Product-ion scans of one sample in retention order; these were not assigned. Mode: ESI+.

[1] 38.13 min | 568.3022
strong (>30%): 100.0490 136.0753 342.8714
medium (5-30%): 129.1057 153.1057 110.0770 282.1034 109.0243 124.0737 101.0518 159.1115 499.2963 177.1061 205.1168

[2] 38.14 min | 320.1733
strong (>30%): 202.9076 215.8921 146.9108 132.9594
medium (5-30%): 102.9635 186.9152 198.9340 175.9530 157.9521 130.9417 142.9803 128.9387 100.0467 125.0527

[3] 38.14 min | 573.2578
strong (>30%): 573.2646
medium (5-30%): 267.9938 485.2402 396.8392 343.1364 138.0671 216.9076 333.8495 110.0660
weak (<5%): 143.9060 502.2224 436.8490 408.7289 303.3232

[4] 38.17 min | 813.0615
strong (>30%): 130.0918 129.1045 500.3473 121.0824 112.0849 233.1700 183.1387 120.0799 152.1146 185.1686 197.1633 187.1128 496.1997 173.0949

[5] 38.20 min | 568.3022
strong (>30%): 123.0415 378.8593 192.1424 101.0487 381.7672 444.8440 394.4747 100.0563 513.1829 113.0728 372.9039 143.0720
medium (5-30%): 349.9336 364.8030

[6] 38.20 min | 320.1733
strong (>30%): 202.9069 160.9690 100.0515 244.8815 146.9345 104.0138 211.9146 162.9122 163.8265 125.0562 160.9077 159.0041
medium (5-30%): 192.9358 220.9117

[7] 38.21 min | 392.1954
strong (>30%): 202.8753 280.9634 262.8876 212.9067 150.0481 220.9081 238.9977 216.8485 293.8028 194.8907 123.0374 120.9492 176.9969 256.8510

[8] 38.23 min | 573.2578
strong (>30%): 344.1476 343.1410 298.8908 382.8067 486.2035 408.8516 534.3192 456.7956 291.0995 275.1249 271.1204 440.7566
medium (5-30%): 450.7577 350.9462

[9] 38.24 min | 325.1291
strong (>30%): 202.9093 220.9174
medium (5-30%): 184.8998 144.9167 169.0609 244.8870 203.9347 120.0757 170.8634 223.9009 128.8678 122.9667 178.9043 204.9163

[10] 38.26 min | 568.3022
strong (>30%): 100.0503
medium (5-30%): 159.0548 425.7787 373.8353 291.8850 362.8272 334.8522 111.0388 448.7318 153.0898 305.9139 383.3297 426.7495 534.1044

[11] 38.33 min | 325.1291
strong (>30%): 202.9105 220.9161
medium (5-30%): 182.9342 184.8966 244.8755 132.9669 216.9377 122.9413 180.8924 101.0230 190.9252 166.9338 194.8937 211.8939

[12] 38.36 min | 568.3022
strong (>30%): 100.0490 486.7176
medium (5-30%): 378.8536 167.0768 440.7473 294.7718 314.1208 436.8341 102.0637 392.8917 479.3835 109.9837 420.7951 329.2597

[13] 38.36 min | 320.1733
strong (>30%): 202.9054 100.0441 220.9269
medium (5-30%): 204.9312 144.9145 102.9464 156.8964 104.9547 112.9627 139.9178 116.9693 126.9724 188.9253 204.9830

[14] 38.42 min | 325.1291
strong (>30%): 202.9093 184.8977
medium (5-30%): 138.8903 108.9585 186.9090 262.8925 103.9602 120.8850 140.9565 161.8864 169.8656 132.9586 171.8716 157.8703

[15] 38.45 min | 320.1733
strong (>30%): 202.9071 220.9235 140.9519 122.9410 244.8846 168.9150 184.8992 204.9287 186.9140 189.0533 144.0531 142.9656 126.9626
medium (5-30%): 140.9103

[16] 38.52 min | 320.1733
strong (>30%): 202.9110 140.9539 202.0889 262.8921 220.9478 108.9609 122.9736 188.9249 116.9246 244.9005 170.8384 132.9551 132.9139 164.9294

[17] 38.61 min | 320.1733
strong (>30%): 202.9097 140.9594 176.9500 106.9510 156.9530 180.9643 184.8941 150.9523
medium (5-30%): 122.9454 155.9702 142.9633 130.9577 185.9091 174.9597

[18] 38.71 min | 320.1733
strong (>30%): 202.9129 186.9151 200.9345 220.9247 159.0266 141.9193 130.0769 188.8952
medium (5-30%): 144.9167 174.8730 152.9767 130.9259 134.9616 201.9443

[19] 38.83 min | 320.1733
strong (>30%): 220.9220 184.8976 140.9073 170.9310 113.0129 286.8407 122.9501 178.9005 106.9474 198.9299 144.9144 202.9093 162.9103 112.9291

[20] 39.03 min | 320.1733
strong (>30%): 188.9080 144.9287 202.9055 140.9135 108.9750 114.9612 160.9686 178.9966 128.9413 161.9230
medium (5-30%): 108.0431 143.9148 262.8864 176.0398

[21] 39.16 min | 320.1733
strong (>30%): 104.9153 202.9086 170.9776 114.9726 272.9776 200.9286
medium (5-30%): 176.9000 128.9539 106.9912 172.9813 130.9528 200.9591 132.9850 118.9290

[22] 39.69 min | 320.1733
strong (>30%): 281.1606 202.9113
medium (5-30%): 114.9821 112.9620 153.0211 140.9566 171.8789 164.9103 216.9274 281.2592 106.9482 188.8982 210.9331 198.9437

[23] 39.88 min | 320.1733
strong (>30%): 225.8943 128.9413 158.9126 160.9603 112.9678 220.9135 182.9173 187.9230 163.8349 103.0143 140.9464 160.9049 242.8854
medium (5-30%): 198.9362

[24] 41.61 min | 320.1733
strong (>30%): 313.2614 184.8959 132.9232
medium (5-30%): 238.8909 107.0870 156.9568 116.9686 280.8413 197.8946 180.8869 160.9548 238.9376 147.9188 217.1064

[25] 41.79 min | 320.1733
strong (>30%): 130.0463 158.9212 112.9608 134.9577 156.8929 220.8645 155.8860 202.9057 185.9145 160.9079 280.8611
medium (5-30%): 215.0721 102.9447 158.9713

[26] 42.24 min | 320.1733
strong (>30%): 202.9118 111.0756 156.8875
medium (5-30%): 142.9577 118.9174 163.8943 213.0350 137.0191 198.9251 217.0529 162.9090 174.8940 132.9514 245.0730

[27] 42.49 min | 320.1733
strong (>30%): 140.9725 132.9671 158.0796 233.8527 128.9436 136.9867 112.9656 161.0671 125.0552 123.0783
medium (5-30%): 142.9392 132.9239 154.9638 202.9106

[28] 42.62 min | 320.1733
strong (>30%): 152.9713 148.9701 189.9214 202.9111 184.9162 158.9212 198.9267 217.0436 160.9595 168.8879 152.9007 121.9393 257.0289
medium (5-30%): 143.0308

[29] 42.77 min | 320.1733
strong (>30%): 125.0568 198.9388 191.9429 103.0146 158.9477
medium (5-30%): 202.9068 180.9181 244.8682 201.9150 220.9145 217.0468 103.9618 176.9635 224.9887

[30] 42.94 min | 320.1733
strong (>30%): 184.8984 202.9093 204.9108 139.0343 130.9563 188.9095 181.9175 185.8645 124.9491 113.9700 187.8703 144.9410 118.9763 194.0787

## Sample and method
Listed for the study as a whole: Human, Rat, Mouse, Monkey
Acquired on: 6530 QTOF/MS
Material: liver microsomes
Time: 4 h
Study: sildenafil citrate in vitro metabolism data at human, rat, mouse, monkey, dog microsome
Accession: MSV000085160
